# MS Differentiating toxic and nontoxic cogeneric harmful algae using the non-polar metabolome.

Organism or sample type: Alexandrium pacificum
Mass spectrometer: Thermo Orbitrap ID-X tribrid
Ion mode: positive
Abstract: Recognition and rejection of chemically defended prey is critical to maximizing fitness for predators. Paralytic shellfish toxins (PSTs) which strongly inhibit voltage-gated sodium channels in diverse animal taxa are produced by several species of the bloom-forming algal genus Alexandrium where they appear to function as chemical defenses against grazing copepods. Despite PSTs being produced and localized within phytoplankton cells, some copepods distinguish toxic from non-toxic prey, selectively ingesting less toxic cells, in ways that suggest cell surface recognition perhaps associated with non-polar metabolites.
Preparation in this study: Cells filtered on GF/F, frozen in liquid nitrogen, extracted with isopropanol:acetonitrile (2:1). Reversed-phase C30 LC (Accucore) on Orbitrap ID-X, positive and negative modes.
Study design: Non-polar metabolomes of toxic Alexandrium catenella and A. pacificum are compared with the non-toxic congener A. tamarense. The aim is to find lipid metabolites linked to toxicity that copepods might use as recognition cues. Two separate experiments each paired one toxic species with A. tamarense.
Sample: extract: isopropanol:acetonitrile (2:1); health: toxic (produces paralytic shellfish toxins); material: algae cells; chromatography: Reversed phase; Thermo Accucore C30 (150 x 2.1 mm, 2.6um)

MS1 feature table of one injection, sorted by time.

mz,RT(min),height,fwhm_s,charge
1129.010,9.54,2.2e6,4,1
1307.235,9.54,9.1e5,3,1
338.342,9.54,8.8e5,107,-
1205.041,9.54,5.9e5,5,1
836.728,9.55,3.9e6,3,1
1293.219,9.55,3.2e6,3,1
1179.024,9.55,2.2e6,6,1
369.352,9.55,1.6e6,4,1
1333.250,9.55,7.5e5,4,1
1171.058,9.55,5.7e5,3,1
1100.979,9.56,3.6e6,3,1
1267.203,9.56,1.7e6,3,1
279.159,9.56,1.4e6,143,-
1917.803,9.56,6.5e5,3,1
1281.219,9.56,5.7e5,3,1
1078.974,9.58,3.4e6,4,1
1092.989,9.58,2.3e6,4,1
1042.974,9.58,2.2e6,4,1
984.895,9.58,1.6e6,3,1
963.835,9.58,1.4e6,4,1
968.901,9.58,6.9e5,3,1
1105.993,9.58,5.6e5,3,1
1028.958,9.59,3.2e6,4,1
1013.851,9.59,2.1e6,3,1
892.869,9.60,1.5e6,4,1
1060.927,9.60,6.7e5,4,1
1082.969,9.60,5.5e5,4,1
838.822,9.61,4.1e6,3,1
908.901,9.61,7.5e5,3,1
922.916,9.61,5.8e5,3,1
1131.026,9.63,3.4e6,3,1
1105.010,9.63,3.0e6,4,1
1201.104,9.63,5.6e5,3,1
1175.089,9.63,5.5e5,5,1
886.838,9.64,2.1e6,4,1
1076.979,9.64,1.7e6,3,1
1050.964,9.64,9.1e5,4,1
1084.984,9.64,6.1e5,3,1
1135.981,9.64,5.7e5,3,1
1102.995,9.65,9.2e5,4,-
1010.911,9.65,5.7e5,3,1
1004.958,9.66,2.9e6,3,1
1018.974,9.66,2.0e6,4,1
939.835,9.66,1.6e6,3,1
978.942,9.66,1.3e6,3,1
1233.088,9.66,5.7e5,4,1
992.958,9.67,9.6e5,3,1
994.916,9.67,8.2e5,3,1
913.820,9.67,5.6e5,3,1
1241.021,9.68,1.7e6,3,1
1030.974,9.68,7.5e5,4,1
1044.990,9.68,5.8e5,4,1
1403.328,9.71,2.8e6,3,1
458.420,9.71,9.2e5,166,-
986.911,9.72,6.9e5,5,1
996.932,9.73,3.1e6,3,1
1036.927,9.73,8.1e5,3,1
1377.313,9.74,2.1e6,3,1
1088.958,9.74,1.6e6,3,1
1133.042,9.74,1.4e6,4,1
1360.286,9.74,6.4e5,3,1
1334.270,9.75,1.4e6,3,1
1351.297,9.75,1.1e6,3,1
920.901,9.75,5.7e5,4,1
866.854,9.76,1.8e6,4,1
1105.010,9.76,1.4e6,3,1
1090.989,9.77,8.5e5,3,1
1261.120,9.78,1.3e6,3,1
988.927,9.79,7.5e5,4,1
1032.989,9.80,3.1e6,4,1
1047.005,9.80,2.1e6,4,1
936.896,9.81,3.3e6,4,1
967.866,9.81,2.2e6,4,1
479.392,9.82,2.9e6,167,-
1189.098,9.91,6.0e5,4,1
448.327,9.95,6.0e5,143,-
922.916,10.09,6.2e5,4,1
1301.166,10.17,1.0e6,4,1
492.405,10.72,4.6e6,157,-
1269.234,10.88,6.5e5,4,1
822.755,11.03,1.1e6,2,1
868.739,11.03,1.0e6,4,-
848.771,11.03,9.6e5,3,-
876.802,11.03,8.9e5,3,1
850.786,11.03,7.7e5,3,-
493.408,11.17,1.5e6,145,-
922.786,11.26,4.1e6,4,-
822.755,11.26,2.9e6,2,-
850.786,11.26,2.0e6,3,1
849.774,11.26,1.6e6,3,-
658.541,11.26,1.4e6,2,1
794.724,11.26,1.1e6,2,-
699.596,11.26,9.6e5,2,-
750.559,11.26,9.4e5,25,-
630.510,11.26,8.0e5,2,1
819.727,11.26,7.9e5,4,-
700.628,11.26,7.6e5,3,-
684.557,11.26,6.7e5,3,-
414.270,11.52,9.6e5,104,-
413.266,11.56,3.6e6,106,-
800.604,11.70,2.5e6,2,1
922.786,11.70,8.4e5,2,1
968.770,11.70,6.8e5,2,1
822.755,11.70,6.5e5,2,-
658.541,11.70,6.0e5,2,-
301.141,11.71,1.8e6,106,-
393.297,11.71,6.7e5,93,-
922.786,11.75,3.3e6,2,1
868.739,11.75,3.1e6,2,1
918.755,11.75,2.7e6,2,1
968.770,11.75,2.6e6,2,1
822.755,11.75,2.6e6,2,1
894.755,11.75,2.3e6,2,1
658.541,11.75,2.1e6,2,1
850.786,11.75,2.1e6,2,1
896.770,11.75,2.1e6,2,1
848.770,11.75,1.9e6,2,1
876.802,11.75,1.8e6,2,1
730.541,11.75,1.8e6,2,1
846.755,11.75,1.7e6,2,1
872.770,11.75,1.5e6,2,1
818.724,11.75,1.4e6,2,1
890.724,11.75,1.4e6,2,1
786.588,11.75,1.4e6,2,1
886.619,11.75,1.3e6,2,1
794.724,11.75,1.2e6,2,1
912.729,11.75,1.2e6,2,1
772.573,11.75,1.2e6,2,1
916.739,11.75,1.2e6,2,1
700.627,11.75,1.1e6,2,1
888.708,11.75,1.1e6,2,1
942.755,11.75,1.1e6,2,1
630.509,11.75,1.1e6,2,1
886.692,11.75,1.0e6,2,1
840.708,11.75,1.0e6,2,1
699.596,11.75,1.0e6,2,-
926.745,11.75,1.0e6,2,1
874.786,11.75,9.6e5,2,1
844.739,11.75,9.6e5,2,-
908.698,11.75,9.4e5,2,1
684.556,11.75,9.3e5,2,1
866.724,11.75,8.9e5,2,1
678.509,11.75,8.8e5,2,-
680.525,11.75,8.6e5,2,1
397.415,11.75,8.5e5,2,-
940.739,11.75,8.5e5,2,-
873.607,11.75,8.3e5,2,-
764.574,11.75,8.1e5,2,1
608.525,11.75,7.9e5,2,-
934.692,11.75,7.9e5,2,1
842.723,11.75,7.8e5,2,-
932.676,11.75,7.3e5,2,-
922.713,11.75,6.8e5,2,1
921.774,11.75,6.7e5,2,-
704.525,11.75,6.2e5,2,1
994.786,11.75,6.1e5,2,1
893.743,11.75,6.1e5,2,-
860.677,11.75,5.6e5,2,1
226.951,11.76,2.6e6,7,1
430.914,11.76,2.1e6,7,-
498.901,11.76,1.6e6,7,1
566.889,11.76,1.5e6,7,1
634.876,11.76,1.3e6,7,1
702.864,11.76,1.3e6,7,1
362.926,11.76,1.3e6,6,1
838.838,11.76,9.7e5,7,1
974.813,11.76,7.4e5,6,1
158.964,11.76,6.0e5,6,-
770.851,11.77,1.0e6,7,1
906.826,11.77,8.4e5,7,-
814.619,11.85,7.1e5,4,1
800.604,11.86,9.0e5,4,1
